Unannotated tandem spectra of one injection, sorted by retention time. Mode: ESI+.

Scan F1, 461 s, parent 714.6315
107.046 12
134.986 11
158.948 15
177.106 14
184.067 30
193.179 14
215.137 14
216.912 19
233.019 12
242.825 12
244.066 14
249.136 12
261.848 11
267.141 13
358.299 12
360.145 12
360.318 100
361.328 41
377.297 90
378.300 42
442.865 11
621.535 12

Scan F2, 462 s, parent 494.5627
140.056 2
184.060 2
184.884 3
200.034 2
200.846 2
218.913 2
233.225 2
242.243 2
242.277 3
242.847 2
243.281 2
254.870 2
270.308 2
273.196 2
307.757 2
309.268 2
355.839 2
387.452 2
466.709 2
471.044 2
492.660 2
494.562 100

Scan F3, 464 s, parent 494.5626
85.083 3
107.951 2
140.054 4
141.146 3
156.976 2
184.873 2
194.880 3
212.945 2
220.903 3
234.028 2
270.305 2
284.328 2
347.144 3
349.842 2
361.312 3
369.138 2
397.919 2
413.337 2
452.691 3
456.213 2
465.726 2
494.562 100

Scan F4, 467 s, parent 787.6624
58.982 14
95.064 23
123.096 14
127.947 13
134.991 12
183.931 13
184.062 80
184.094 14
185.067 27
219.163 20
245.222 13
267.260 14
339.285 19
340.289 15
366.129 13
472.767 14
520.351 14
520.511 12
579.664 14
605.548 100
606.554 27
726.544 16

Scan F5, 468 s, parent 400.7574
121.088 14
135.111 16
147.101 13
148.927 15
184.062 100
184.101 13
185.070 13
234.913 12
237.076 13
238.053 13
256.007 12
260.942 17
262.067 15
268.067 12
268.123 15
282.032 13
288.151 13
303.998 16
318.120 15
332.881 12
371.264 16
380.751 15

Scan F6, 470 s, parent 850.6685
95.069 14
111.101 9
127.014 11
163.021 10
184.062 100
185.071 10
223.953 9
226.953 10
270.969 9
353.215 10
355.276 11
366.133 9
428.891 8
450.819 8
548.692 10
556.857 9
582.860 11
683.598 9
707.736 10
718.683 9
789.615 9
850.667 16

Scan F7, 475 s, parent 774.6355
126.036 9
127.137 11
128.980 9
171.087 9
184.061 100
185.071 9
185.095 8
221.222 8
265.247 10
286.911 10
383.390 9
450.785 11
507.830 9
534.949 9
579.233 9
579.716 9
580.612 8
603.705 9
605.570 8
624.587 8
708.657 9
711.650 10

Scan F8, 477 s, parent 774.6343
84.055 12
86.074 12
112.059 14
119.069 14
120.843 15
137.113 16
141.134 18
152.056 13
156.068 15
161.995 13
178.074 13
184.063 100
185.063 19
253.001 13
292.297 13
339.282 13
535.657 13
546.873 15
562.854 14
627.710 20
635.048 12
732.471 13

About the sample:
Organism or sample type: Homo sapiens
MS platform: maXis
Sample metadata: method: C18 reversed-phase, positive ESI, maXis qTOF; material: mouth rinse
Dataset: Cross Sectional CF Sputum Samples
Keywords: cystic fibrosis, sputum
MassIVE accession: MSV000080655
